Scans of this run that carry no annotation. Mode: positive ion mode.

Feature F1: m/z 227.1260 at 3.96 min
m/z (Th): 227.124 105.033 207.137 109.100 225.096 149.135 122.102 168.058 125.061 149.060
INTENSITY: 1.00 0.11 0.07 0.07 0.06 0.05 0.05 0.05 0.04 0.04

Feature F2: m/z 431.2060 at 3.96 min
m/z (Th): 237.109 245.097 238.111 415.230 236.089 245.140 217.085 333.136 215.021 396.268
INTENSITY: 1.00 0.15 0.12 0.12 0.12 0.11 0.10 0.10 0.09 0.09

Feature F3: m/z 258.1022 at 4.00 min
m/z (Th): 163.074 105.032 258.100 239.127 164.078 240.129 236.088 106.036 197.012 215.021
INTENSITY: 1.00 0.53 0.46 0.40 0.14 0.12 0.07 0.06 0.05 0.04

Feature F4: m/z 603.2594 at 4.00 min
m/z (Th): 365.135 366.138 261.108 363.181 262.111 105.033 367.138 178.999 363.216 485.189
INTENSITY: 1.00 0.30 0.29 0.07 0.04 0.04 0.03 0.03 0.03 0.03

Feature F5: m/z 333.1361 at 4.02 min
m/z (Th): 149.058 236.085 245.090 105.034 315.125 331.200 150.062 178.996 253.183 316.133
INTENSITY: 1.00 0.48 0.17 0.15 0.12 0.10 0.07 0.07 0.07 0.06

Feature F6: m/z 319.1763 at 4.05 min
m/z (Th): 129.053 301.199 215.126 101.060 201.111 197.120 111.043 216.132 301.164 147.063
INTENSITY: 1.00 0.74 0.72 0.52 0.34 0.23 0.22 0.14 0.13 0.11

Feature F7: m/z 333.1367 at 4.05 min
m/z (Th): 236.086 245.091 149.059 301.198 319.210 201.110 315.123 319.171 197.009 101.059
INTENSITY: 1.00 0.68 0.56 0.28 0.26 0.19 0.19 0.18 0.18 0.15

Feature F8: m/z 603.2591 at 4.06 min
m/z (Th): 365.135 261.109 366.137 262.110 179.002 407.164 366.204 308.175 351.206 396.236
INTENSITY: 1.00 0.45 0.28 0.10 0.06 0.05 0.04 0.04 0.04 0.04

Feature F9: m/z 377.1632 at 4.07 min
m/z (Th): 258.100 295.085 277.074 179.000 259.102 197.011 160.989 313.095 215.021 191.055
INTENSITY: 1.00 0.09 0.06 0.05 0.04 0.04 0.03 0.03 0.03 0.02

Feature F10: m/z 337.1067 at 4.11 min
m/z (Th): 337.103 335.218 335.181 267.034 335.137 125.099 297.126 145.098 183.120 230.082
INTENSITY: 1.00 0.19 0.11 0.07 0.05 0.05 0.05 0.04 0.04 0.04

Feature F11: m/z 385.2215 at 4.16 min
m/z (Th): 385.219 288.100 179.105 181.125 367.252 209.152 293.212 335.100 365.195 160.987
INTENSITY: 1.00 0.20 0.15 0.13 0.13 0.12 0.12 0.12 0.11 0.10

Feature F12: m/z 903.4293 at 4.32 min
m/z (Th): 471.186 301.091 245.066 903.417 227.057 283.081 472.193 455.216 302.099 489.240
INTENSITY: 1.00 0.38 0.35 0.32 0.31 0.25 0.25 0.21 0.17 0.17

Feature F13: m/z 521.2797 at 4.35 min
m/z (Th): 395.171 377.163 197.009 396.178 215.020 178.999 219.088 519.324 183.067 413.186
INTENSITY: 1.00 0.27 0.22 0.20 0.16 0.14 0.12 0.12 0.09 0.09

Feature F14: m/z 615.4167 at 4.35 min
m/z (Th): 363.203 489.305 337.104 490.315 237.100 327.181 345.193 303.117 183.067 201.078
INTENSITY: 1.00 0.48 0.40 0.33 0.31 0.30 0.28 0.24 0.17 0.17

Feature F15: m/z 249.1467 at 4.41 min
m/z (Th): 249.145 247.128 206.127 137.059 125.041 123.083 173.039 149.090 105.031 226.113
INTENSITY: 1.00 0.26 0.09 0.07 0.07 0.07 0.07 0.06 0.06 0.06

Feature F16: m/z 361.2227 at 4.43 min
m/z (Th): 163.074 105.033 164.077 275.092 143.106 271.153 359.186 321.104 211.126 359.141
INTENSITY: 1.00 0.35 0.32 0.23 0.22 0.13 0.10 0.09 0.08 0.08

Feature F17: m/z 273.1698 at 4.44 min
m/z (Th): 183.101 201.109 165.089 129.051 111.043 184.104 101.057 121.062 109.100 257.068
INTENSITY: 1.00 0.47 0.41 0.30 0.27 0.25 0.16 0.16 0.14 0.14

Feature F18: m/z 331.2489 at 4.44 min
m/z (Th): 149.058 293.207 105.032 295.224 177.089 178.090 201.112 202.105 157.118 236.087
INTENSITY: 1.00 0.52 0.38 0.35 0.33 0.19 0.16 0.15 0.14 0.13

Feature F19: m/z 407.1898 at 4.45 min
m/z (Th): 407.189 217.082 371.245 372.249 405.189 405.223 100.058 117.088 214.057 243.065
INTENSITY: 1.00 0.08 0.07 0.06 0.05 0.05 0.04 0.04 0.04 0.04

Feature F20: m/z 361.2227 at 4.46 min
m/z (Th): 163.074 143.105 105.033 271.152 201.111 164.077 144.109 202.112 106.035 101.059
INTENSITY: 1.00 0.97 0.38 0.32 0.16 0.11 0.11 0.08 0.07 0.07

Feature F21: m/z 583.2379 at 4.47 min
m/z (Th): 583.235 581.376 177.112 227.062 302.257 391.195 128.063 133.084 267.154 143.091
INTENSITY: 1.00 0.18 0.16 0.13 0.12 0.12 0.11 0.11 0.10 0.09

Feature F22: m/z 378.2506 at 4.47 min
m/z (Th): 143.106 271.150 201.111 343.212 177.090 272.153 273.175 251.049 156.108 113.096
INTENSITY: 1.00 0.44 0.17 0.12 0.11 0.11 0.11 0.09 0.09 0.08

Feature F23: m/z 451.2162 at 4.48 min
m/z (Th): 451.214 449.177 323.180 449.250 245.143 430.246 189.091 305.167 313.043 167.039
INTENSITY: 1.00 0.12 0.09 0.06 0.04 0.03 0.03 0.03 0.02 0.02

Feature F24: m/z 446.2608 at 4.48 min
m/z (Th): 321.170 233.121 145.066 322.175 189.092 103.020 259.155 427.229 429.251 277.141
INTENSITY: 1.00 0.44 0.29 0.23 0.18 0.15 0.15 0.13 0.13 0.12

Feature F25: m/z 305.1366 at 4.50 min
m/z (Th): 305.134 125.093 143.105 183.099 184.105 135.081 289.178 281.096 121.036 107.086
INTENSITY: 1.00 0.09 0.07 0.07 0.06 0.05 0.05 0.05 0.04 0.03

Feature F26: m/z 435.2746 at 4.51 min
m/z (Th): 435.270 433.258 227.125 433.187 223.098 433.213 249.145 266.115 183.100 417.257
INTENSITY: 1.00 0.21 0.16 0.15 0.13 0.13 0.10 0.10 0.09 0.08

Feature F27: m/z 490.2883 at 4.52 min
m/z (Th): 365.197 147.046 189.093 366.200 145.067 227.126 235.100 191.073 469.243 277.146
INTENSITY: 1.00 0.38 0.23 0.22 0.18 0.17 0.17 0.16 0.16 0.15

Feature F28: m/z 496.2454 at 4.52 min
m/z (Th): 496.242 261.113 293.212 475.274 445.279 179.002 493.275 320.156 107.016 137.066
INTENSITY: 1.00 0.25 0.11 0.09 0.09 0.08 0.08 0.07 0.07 0.07

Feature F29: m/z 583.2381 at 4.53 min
m/z (Th): 583.234 581.351 102.066 155.092 261.112 300.193 580.318 143.086 299.030 390.184
INTENSITY: 1.00 0.17 0.16 0.14 0.14 0.12 0.12 0.11 0.11 0.11

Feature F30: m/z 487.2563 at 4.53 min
m/z (Th): 365.196 469.242 227.128 245.137 103.018 470.244 293.172 235.096 147.046 299.150
INTENSITY: 1.00 0.60 0.46 0.37 0.25 0.23 0.22 0.20 0.19 0.18

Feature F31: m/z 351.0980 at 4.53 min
m/z (Th): 351.096 177.090 349.196 105.032 178.091 349.163 151.095 297.190 242.053 331.188
INTENSITY: 1.00 0.24 0.10 0.10 0.05 0.04 0.04 0.03 0.03 0.02

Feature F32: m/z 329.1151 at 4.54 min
m/z (Th): 177.090 105.032 149.059 178.092 106.036 285.273 123.045 179.093 327.078 309.200
INTENSITY: 1.00 0.43 0.28 0.10 0.09 0.08 0.08 0.07 0.07 0.06

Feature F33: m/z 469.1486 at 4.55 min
m/z (Th): 469.146 261.109 467.256 466.243 297.064 435.267 417.261 281.176 412.220 326.174
INTENSITY: 1.00 0.03 0.03 0.02 0.02 0.02 0.01 0.01 0.01 0.01

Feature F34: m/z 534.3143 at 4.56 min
m/z (Th): 409.224 147.045 410.227 534.310 235.100 191.072 103.021 279.126 515.298 233.117
INTENSITY: 1.00 0.51 0.44 0.36 0.20 0.20 0.11 0.10 0.09 0.09

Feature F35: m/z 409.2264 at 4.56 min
m/z (Th): 193.085 217.083 121.027 218.088 273.170 147.044 311.125 177.088 213.127 407.192
INTENSITY: 1.00 0.74 0.41 0.27 0.24 0.19 0.17 0.15 0.14 0.14

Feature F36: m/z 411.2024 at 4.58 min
m/z (Th): 217.082 223.074 218.085 409.212 177.090 393.254 193.085 379.239 375.216 167.106
INTENSITY: 1.00 0.16 0.13 0.12 0.12 0.11 0.10 0.10 0.10 0.09

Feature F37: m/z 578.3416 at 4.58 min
m/z (Th): 453.250 578.336 147.046 454.251 191.072 103.020 411.200 235.100 337.101 145.066
INTENSITY: 1.00 0.64 0.40 0.32 0.32 0.19 0.17 0.13 0.12 0.10

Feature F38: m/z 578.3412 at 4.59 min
m/z (Th): 453.250 578.335 147.046 191.072 455.258 381.191 103.020 235.099 411.204 337.102
INTENSITY: 1.00 0.57 0.48 0.25 0.16 0.16 0.15 0.15 0.15 0.14

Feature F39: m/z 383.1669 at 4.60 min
m/z (Th): 383.164 323.145 381.180 288.099 381.222 122.073 331.108 363.114 149.136 177.049
INTENSITY: 1.00 0.31 0.15 0.13 0.12 0.09 0.09 0.09 0.08 0.08

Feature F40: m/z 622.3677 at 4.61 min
m/z (Th): 622.362 497.276 147.045 498.283 191.070 499.277 235.098 455.230 279.126 145.067
INTENSITY: 1.00 0.92 0.44 0.26 0.24 0.21 0.19 0.13 0.12 0.11

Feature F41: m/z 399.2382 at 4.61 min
m/z (Th): 399.234 227.127 109.099 133.102 397.248 189.113 276.208 396.228 125.100 155.106
INTENSITY: 1.00 0.27 0.17 0.16 0.16 0.16 0.15 0.14 0.13 0.12

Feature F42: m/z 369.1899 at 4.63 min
m/z (Th): 369.187 251.046 367.141 252.053 337.203 367.205 307.192 333.212 366.139 274.085
INTENSITY: 1.00 0.14 0.05 0.03 0.02 0.02 0.02 0.02 0.01 0.01

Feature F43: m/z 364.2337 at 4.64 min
m/z (Th): 265.118 129.090 251.044 105.037 243.099 106.038 321.106 201.107 329.198 202.062
INTENSITY: 1.00 0.70 0.41 0.39 0.39 0.35 0.32 0.31 0.29 0.23

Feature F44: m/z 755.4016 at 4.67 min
m/z (Th): 265.119 510.257 510.760 511.262 229.089 147.048 266.121 189.091 148.045 365.135
INTENSITY: 1.00 0.55 0.46 0.26 0.15 0.12 0.11 0.07 0.07 0.06

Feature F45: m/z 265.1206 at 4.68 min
m/z (Th): 265.118 229.088 185.010 257.067 203.020 141.023 165.043 263.116 111.041 167.000
INTENSITY: 1.00 0.09 0.07 0.05 0.04 0.04 0.04 0.03 0.03 0.02

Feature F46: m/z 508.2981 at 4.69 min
m/z (Th): 273.169 473.273 401.214 474.274 201.109 402.221 111.043 491.285 274.171 101.059
INTENSITY: 1.00 0.96 0.78 0.24 0.18 0.15 0.14 0.11 0.11 0.10

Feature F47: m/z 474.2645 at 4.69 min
m/z (Th): 201.109 401.215 441.245 227.122 261.108 253.144 402.218 255.161 181.101 439.252
INTENSITY: 1.00 0.94 0.75 0.53 0.45 0.41 0.40 0.31 0.29 0.29

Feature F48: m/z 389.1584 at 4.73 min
m/z (Th): 389.156 149.058 251.041 387.173 373.184 105.033 301.096 150.060 267.116 107.072
INTENSITY: 1.00 0.12 0.10 0.08 0.05 0.04 0.03 0.03 0.03 0.03

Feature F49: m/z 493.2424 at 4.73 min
m/z (Th): 493.241 401.222 491.243 473.278 457.289 265.143 269.138 402.222 273.170 429.130
INTENSITY: 1.00 0.27 0.17 0.16 0.13 0.12 0.12 0.12 0.12 0.11

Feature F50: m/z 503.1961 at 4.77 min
m/z (Th): 342.121 379.105 361.096 105.033 201.111 343.124 177.091 344.118 380.108 275.082
INTENSITY: 1.00 0.36 0.16 0.13 0.12 0.12 0.08 0.07 0.07 0.06

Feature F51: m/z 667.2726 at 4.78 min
m/z (Th): 345.129 346.130 476.256 227.130 365.136 366.131 475.250 353.229 367.183 121.101
INTENSITY: 1.00 0.23 0.11 0.10 0.10 0.10 0.09 0.09 0.08 0.07

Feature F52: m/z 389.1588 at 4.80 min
m/z (Th): 389.156 387.174 273.027 177.090 105.031 125.094 149.022 251.046 195.104 217.084
INTENSITY: 1.00 0.13 0.09 0.05 0.03 0.02 0.02 0.02 0.02 0.02

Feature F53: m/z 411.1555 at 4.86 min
m/z (Th): 411.150 217.082 177.092 409.181 141.090 105.032 409.252 322.204 121.095 218.084
INTENSITY: 1.00 0.55 0.37 0.23 0.18 0.17 0.15 0.13 0.13 0.13

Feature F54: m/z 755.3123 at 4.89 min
m/z (Th): 755.308 195.117 253.155 753.299 170.112 753.371 211.143 366.144 183.117 227.121
INTENSITY: 1.00 0.12 0.10 0.09 0.08 0.07 0.07 0.07 0.07 0.07

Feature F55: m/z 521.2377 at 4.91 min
m/z (Th): 521.234 519.327 487.286 498.498 287.177 519.285 402.224 209.158 223.133 273.166
INTENSITY: 1.00 0.12 0.09 0.08 0.07 0.06 0.06 0.05 0.05 0.05

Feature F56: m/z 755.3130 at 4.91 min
m/z (Th): 755.308 129.069 515.235 169.103 123.072 195.119 355.176 145.096 166.077 235.148
INTENSITY: 1.00 0.13 0.13 0.11 0.10 0.09 0.09 0.08 0.08 0.08

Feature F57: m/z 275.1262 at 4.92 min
m/z (Th): 275.124 256.266 217.084 257.241 235.167 239.206 176.040 187.013 259.050 111.010
INTENSITY: 1.00 0.13 0.08 0.07 0.07 0.06 0.06 0.05 0.05 0.05

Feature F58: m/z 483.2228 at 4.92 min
m/z (Th): 483.219 196.104 466.313 354.191 237.138 275.125 187.065 197.161 117.082 221.153
INTENSITY: 1.00 0.11 0.10 0.09 0.08 0.08 0.08 0.08 0.07 0.07

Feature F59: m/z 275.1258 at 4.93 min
m/z (Th): 275.124 256.259 133.097 106.070 123.121 105.069 127.079 182.100 235.079 257.256
INTENSITY: 1.00 0.16 0.11 0.08 0.08 0.07 0.07 0.07 0.07 0.07

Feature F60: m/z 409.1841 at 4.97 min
m/z (Th): 409.181 217.080 160.985 177.089 223.133 407.239 309.209 407.202 393.281 123.053
INTENSITY: 1.00 0.26 0.16 0.15 0.15 0.13 0.12 0.11 0.11 0.11

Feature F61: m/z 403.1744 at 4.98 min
m/z (Th): 403.170 201.110 163.073 401.217 129.054 105.032 202.116 387.202 255.156 388.211
INTENSITY: 1.00 0.23 0.10 0.09 0.08 0.06 0.06 0.04 0.03 0.02

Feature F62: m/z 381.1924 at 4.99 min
m/z (Th): 163.075 105.033 259.152 164.073 361.241 217.195 361.212 379.240 365.231 262.182
INTENSITY: 1.00 0.79 0.34 0.15 0.14 0.13 0.12 0.12 0.11 0.11

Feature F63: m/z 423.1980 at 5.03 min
m/z (Th): 423.197 177.092 421.255 253.139 421.219 245.159 129.095 375.092 160.985 326.138
INTENSITY: 1.00 0.14 0.09 0.08 0.08 0.08 0.07 0.07 0.06 0.06

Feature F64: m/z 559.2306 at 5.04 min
m/z (Th): 559.225 365.133 261.106 133.085 505.349 363.212 399.237 556.252 112.045 218.116
INTENSITY: 1.00 0.10 0.10 0.05 0.04 0.04 0.04 0.04 0.04 0.04

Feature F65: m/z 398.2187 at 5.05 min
m/z (Th): 177.089 105.033 363.179 259.156 364.179 251.115 255.164 111.041 95.076 391.265
INTENSITY: 1.00 0.45 0.43 0.23 0.22 0.14 0.13 0.13 0.12 0.12

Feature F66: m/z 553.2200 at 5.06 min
m/z (Th): 553.216 105.032 359.119 177.091 551.314 209.152 123.043 111.041 227.126 109.102
INTENSITY: 1.00 0.14 0.09 0.09 0.08 0.07 0.07 0.06 0.05 0.05

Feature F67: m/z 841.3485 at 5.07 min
m/z (Th): 841.348 129.066 119.087 541.237 183.118 221.133 279.168 839.454 105.071 781.332
INTENSITY: 1.00 0.25 0.16 0.16 0.15 0.14 0.14 0.14 0.14 0.12

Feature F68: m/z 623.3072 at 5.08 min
m/z (Th): 623.301 621.418 365.130 437.262 609.339 621.319 227.127 620.392 303.156 117.068
INTENSITY: 1.00 0.31 0.16 0.13 0.11 0.10 0.10 0.10 0.10 0.09

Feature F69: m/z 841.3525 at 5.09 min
m/z (Th): 841.344 279.177 481.219 237.162 147.081 601.262 123.085 131.086 541.245 133.103
INTENSITY: 1.00 0.13 0.12 0.11 0.10 0.10 0.09 0.09 0.08 0.08

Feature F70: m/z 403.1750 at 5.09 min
m/z (Th): 401.215 403.170 201.110 129.053 273.177 287.148 349.235 149.090 244.052 401.322
INTENSITY: 1.00 0.44 0.27 0.18 0.09 0.09 0.09 0.08 0.08 0.08

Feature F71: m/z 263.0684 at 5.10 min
m/z (Th): 261.109 263.068 121.100 261.044 120.069 228.084 231.057 120.084 135.079 177.079
INTENSITY: 1.00 0.09 0.08 0.06 0.06 0.05 0.05 0.05 0.05 0.05

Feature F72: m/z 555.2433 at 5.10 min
m/z (Th): 555.241 495.211 535.316 365.130 279.090 261.109 135.079 131.085 519.327 539.324
INTENSITY: 1.00 0.09 0.07 0.06 0.06 0.05 0.05 0.05 0.05 0.05

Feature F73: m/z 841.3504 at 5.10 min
m/z (Th): 841.344 221.130 235.140 339.200 541.237 481.209 141.068 340.198 201.119 195.113
INTENSITY: 1.00 0.10 0.08 0.07 0.07 0.07 0.07 0.06 0.06 0.06

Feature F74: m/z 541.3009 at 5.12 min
m/z (Th): 541.296 143.106 498.496 503.316 265.107 505.354 416.230 538.305 306.140 489.355
INTENSITY: 1.00 0.10 0.06 0.06 0.05 0.04 0.04 0.04 0.04 0.04

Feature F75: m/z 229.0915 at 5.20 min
m/z (Th): 229.090 220.084 167.002 141.022 227.125 138.984 185.010 123.008 194.071 140.993
INTENSITY: 1.00 0.11 0.09 0.08 0.07 0.05 0.05 0.05 0.04 0.04

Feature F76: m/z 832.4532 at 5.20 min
m/z (Th): 415.210 423.198 401.212 418.242 402.217 119.086 201.111 229.090 417.184 135.079
INTENSITY: 1.00 0.93 0.79 0.41 0.41 0.36 0.34 0.31 0.29 0.28

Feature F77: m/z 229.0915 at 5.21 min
m/z (Th): 229.089 220.085 221.028 121.025 186.967 180.067 141.020 191.042 167.022 216.098
INTENSITY: 1.00 0.15 0.11 0.11 0.09 0.09 0.08 0.08 0.08 0.08

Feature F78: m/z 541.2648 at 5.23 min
m/z (Th): 541.262 507.501 177.088 480.479 273.170 498.478 489.068 522.312 394.204 185.134
INTENSITY: 1.00 0.06 0.05 0.04 0.04 0.04 0.03 0.03 0.03 0.03

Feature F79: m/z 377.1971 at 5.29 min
m/z (Th): 377.195 177.090 191.178 105.032 135.116 157.121 178.093 106.035 357.229 183.100
INTENSITY: 1.00 0.40 0.17 0.16 0.15 0.09 0.08 0.05 0.05 0.05

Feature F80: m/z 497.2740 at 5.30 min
m/z (Th): 497.270 495.298 495.248 322.261 449.129 274.169 448.233 477.733 163.144 234.116
INTENSITY: 1.00 0.15 0.11 0.09 0.09 0.09 0.09 0.08 0.08 0.08

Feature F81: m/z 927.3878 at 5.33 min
m/z (Th): 923.019 927.381 924.013 627.275 925.514 143.082 215.108 192.088 418.194 678.982
INTENSITY: 1.00 0.88 0.57 0.22 0.18 0.18 0.17 0.16 0.16 0.16

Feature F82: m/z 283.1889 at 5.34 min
m/z (Th): 283.187 115.075 263.234 252.268 250.086 253.275 254.272 167.085 189.170 257.063
INTENSITY: 1.00 0.06 0.03 0.03 0.02 0.02 0.02 0.02 0.02 0.02

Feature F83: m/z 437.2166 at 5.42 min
m/z (Th): 437.214 434.183 177.084 399.083 105.032 435.273 435.191 418.275 90.056 165.033
INTENSITY: 1.00 0.04 0.03 0.03 0.03 0.03 0.02 0.02 0.02 0.02

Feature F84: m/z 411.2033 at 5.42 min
m/z (Th): 177.090 273.168 193.085 121.028 201.111 274.172 105.031 178.094 395.199 194.088
INTENSITY: 1.00 0.78 0.57 0.37 0.32 0.23 0.19 0.17 0.11 0.09

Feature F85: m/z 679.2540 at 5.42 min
m/z (Th): 365.135 337.103 366.136 338.104 677.403 121.104 365.195 381.135 366.200 339.108
INTENSITY: 1.00 0.71 0.51 0.18 0.07 0.07 0.06 0.05 0.05 0.05

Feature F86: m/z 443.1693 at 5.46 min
m/z (Th): 443.164 177.088 391.235 310.109 105.032 210.168 285.286 247.061 274.094 219.092
INTENSITY: 1.00 0.14 0.14 0.10 0.09 0.08 0.08 0.07 0.07 0.07

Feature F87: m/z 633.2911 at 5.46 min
m/z (Th): 633.285 365.133 289.139 281.245 337.101 338.107 299.258 366.139 320.228 282.249
INTENSITY: 1.00 0.67 0.42 0.36 0.32 0.19 0.19 0.18 0.15 0.12

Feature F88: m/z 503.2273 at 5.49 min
m/z (Th): 503.225 365.167 470.250 469.313 465.279 263.107 261.119 321.174 501.243 115.066
INTENSITY: 1.00 0.10 0.07 0.06 0.05 0.05 0.05 0.04 0.04 0.04

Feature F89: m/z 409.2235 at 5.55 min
m/z (Th): 191.105 177.090 273.168 192.108 119.048 105.033 201.112 391.208 251.044 217.080
INTENSITY: 1.00 0.28 0.23 0.22 0.21 0.09 0.09 0.08 0.06 0.05

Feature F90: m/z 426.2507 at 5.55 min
m/z (Th): 191.106 119.049 273.168 177.090 192.108 391.211 341.129 105.033 120.052 91.054
INTENSITY: 1.00 0.33 0.23 0.18 0.15 0.13 0.10 0.08 0.08 0.06

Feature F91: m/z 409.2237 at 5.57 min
m/z (Th): 191.105 177.090 119.048 273.167 201.108 178.092 192.108 105.034 287.189 111.045
INTENSITY: 1.00 0.65 0.29 0.24 0.17 0.16 0.15 0.11 0.10 0.09

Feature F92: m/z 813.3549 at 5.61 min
m/z (Th): 813.350 251.177 155.083 195.112 171.119 393.206 163.116 453.227 810.403 120.087
INTENSITY: 1.00 0.22 0.15 0.09 0.08 0.08 0.08 0.08 0.08 0.08

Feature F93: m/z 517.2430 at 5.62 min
m/z (Th): 517.239 163.075 221.115 105.035 117.091 321.109 261.111 184.069 322.109 515.240
INTENSITY: 1.00 0.26 0.05 0.04 0.04 0.04 0.04 0.04 0.04 0.03

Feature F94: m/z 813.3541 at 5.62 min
m/z (Th): 813.349 129.070 107.083 141.069 131.084 513.244 181.095 453.226 251.175 493.276
INTENSITY: 1.00 0.17 0.13 0.10 0.08 0.08 0.08 0.08 0.07 0.07

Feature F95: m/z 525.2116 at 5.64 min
m/z (Th): 525.208 377.195 105.032 261.115 149.058 177.088 523.323 145.099 453.337 491.296
INTENSITY: 1.00 0.14 0.08 0.07 0.06 0.06 0.06 0.05 0.05 0.05

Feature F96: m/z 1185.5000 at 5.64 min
m/z (Th): 1185.488 1005.438 945.410 765.343 1065.450 886.396 1066.459 646.321 766.344 119.082
INTENSITY: 1.00 0.29 0.21 0.18 0.16 0.16 0.14 0.12 0.11 0.10

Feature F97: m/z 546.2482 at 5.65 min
m/z (Th): 377.192 329.194 378.196 129.090 177.090 337.101 401.216 111.043 273.169 330.193
INTENSITY: 1.00 0.43 0.31 0.29 0.24 0.24 0.22 0.15 0.15 0.12

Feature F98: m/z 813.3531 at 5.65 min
m/z (Th): 813.348 811.426 461.278 311.199 135.081 209.130 417.180 211.132 401.190 143.090
INTENSITY: 1.00 0.14 0.14 0.14 0.13 0.13 0.11 0.10 0.10 0.09

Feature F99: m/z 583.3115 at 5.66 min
m/z (Th): 583.308 581.343 337.243 551.349 207.113 273.171 401.205 178.092 265.256 300.138
INTENSITY: 1.00 0.10 0.09 0.08 0.07 0.07 0.06 0.06 0.06 0.06

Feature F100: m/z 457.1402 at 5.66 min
m/z (Th): 457.137 177.091 105.033 455.316 129.023 455.234 345.246 305.205 450.138 455.172
INTENSITY: 1.00 0.46 0.28 0.03 0.03 0.03 0.03 0.02 0.02 0.02

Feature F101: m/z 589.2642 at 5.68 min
m/z (Th): 589.259 410.323 149.057 411.331 572.380 105.032 399.230 351.114 428.332 587.365
INTENSITY: 1.00 0.17 0.13 0.11 0.06 0.06 0.06 0.05 0.04 0.04

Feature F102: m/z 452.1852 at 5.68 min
m/z (Th): 177.089 105.033 280.231 106.036 450.289 187.147 375.177 175.113 137.083 198.114
INTENSITY: 1.00 0.45 0.20 0.19 0.13 0.11 0.11 0.11 0.11 0.11

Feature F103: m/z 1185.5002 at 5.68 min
m/z (Th): 1185.495 1065.444 1066.457 945.425 1006.428 1005.430 765.341 885.392 946.422 119.086
INTENSITY: 1.00 0.28 0.19 0.18 0.18 0.15 0.14 0.13 0.12 0.12

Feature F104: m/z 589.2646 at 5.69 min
m/z (Th): 589.261 410.324 149.058 351.116 94.065 572.379 411.333 106.036 587.391 125.093
INTENSITY: 1.00 0.12 0.11 0.06 0.05 0.05 0.05 0.04 0.04 0.04

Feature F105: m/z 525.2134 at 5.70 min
m/z (Th): 377.195 177.090 201.111 525.208 105.032 523.193 273.167 261.102 401.218 291.129
INTENSITY: 1.00 0.85 0.84 0.59 0.55 0.25 0.19 0.17 0.17 0.14

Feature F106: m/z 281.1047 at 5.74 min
m/z (Th): 281.103 105.033 226.084 275.080 257.068 141.020 185.011 167.001 177.088 101.061
INTENSITY: 1.00 0.14 0.13 0.11 0.11 0.07 0.07 0.05 0.05 0.04

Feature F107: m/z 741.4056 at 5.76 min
m/z (Th): 741.402 121.100 429.259 441.204 738.436 739.425 365.138 415.229 337.199 227.131
INTENSITY: 1.00 0.15 0.13 0.13 0.13 0.13 0.12 0.12 0.12 0.11

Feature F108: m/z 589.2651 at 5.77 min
m/z (Th): 589.260 587.281 365.138 155.103 359.219 245.127 224.096 143.102 177.113 255.129
INTENSITY: 1.00 0.18 0.06 0.06 0.06 0.05 0.05 0.05 0.05 0.05

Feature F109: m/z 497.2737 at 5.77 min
m/z (Th): 497.269 184.072 177.090 479.292 432.716 462.314 257.076 270.188 157.054 240.243
INTENSITY: 1.00 0.06 0.05 0.05 0.04 0.04 0.04 0.04 0.04 0.04

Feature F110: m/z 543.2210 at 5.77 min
m/z (Th): 543.219 177.090 105.032 377.191 201.111 145.051 245.143 480.482 498.481 200.094
INTENSITY: 1.00 0.04 0.04 0.03 0.02 0.02 0.02 0.02 0.02 0.01

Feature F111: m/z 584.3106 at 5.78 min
m/z (Th): 584.312 245.134 177.088 267.157 581.326 107.082 105.030 377.188 415.225 261.108
INTENSITY: 1.00 0.42 0.39 0.24 0.23 0.22 0.21 0.19 0.18 0.17

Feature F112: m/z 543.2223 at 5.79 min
m/z (Th): 543.218 498.496 177.091 507.493 178.095 201.110 377.727 105.034 541.301 498.983
INTENSITY: 1.00 0.04 0.04 0.03 0.02 0.02 0.02 0.02 0.02 0.02

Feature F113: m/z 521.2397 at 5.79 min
m/z (Th): 177.090 199.096 105.033 178.094 179.070 327.150 519.323 498.514 209.152 399.201
INTENSITY: 1.00 0.62 0.56 0.35 0.34 0.19 0.18 0.14 0.14 0.14

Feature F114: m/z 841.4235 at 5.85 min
m/z (Th): 841.420 201.111 569.256 111.043 369.148 495.256 441.208 129.053 273.169 423.199
INTENSITY: 1.00 0.08 0.04 0.03 0.03 0.03 0.03 0.03 0.03 0.03

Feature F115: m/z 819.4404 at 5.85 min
m/z (Th): 201.111 801.426 401.218 601.321 273.169 111.043 473.274 802.427 129.054 803.429
INTENSITY: 1.00 0.67 0.55 0.43 0.33 0.29 0.27 0.24 0.19 0.17

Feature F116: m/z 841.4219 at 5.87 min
m/z (Th): 841.416 839.425 839.389 339.046 495.259 545.344 297.070 394.256 477.525 123.075
INTENSITY: 1.00 0.26 0.22 0.14 0.14 0.14 0.11 0.11 0.11 0.10

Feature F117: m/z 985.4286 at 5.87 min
m/z (Th): 985.422 363.232 423.256 565.276 224.148 171.117 207.114 303.206 105.075 154.078
INTENSITY: 1.00 0.13 0.12 0.11 0.11 0.11 0.10 0.10 0.10 0.10

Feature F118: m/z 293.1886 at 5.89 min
m/z (Th): 153.030 98.983 154.036 201.111 275.198 171.114 177.086 153.088 206.047 236.174
INTENSITY: 1.00 0.19 0.13 0.08 0.06 0.04 0.04 0.04 0.04 0.03

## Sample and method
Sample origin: Homo sapiens
Acquired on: maXis
Study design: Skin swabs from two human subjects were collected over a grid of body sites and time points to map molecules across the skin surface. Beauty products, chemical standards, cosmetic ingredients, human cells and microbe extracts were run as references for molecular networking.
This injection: material: skin swab
Study: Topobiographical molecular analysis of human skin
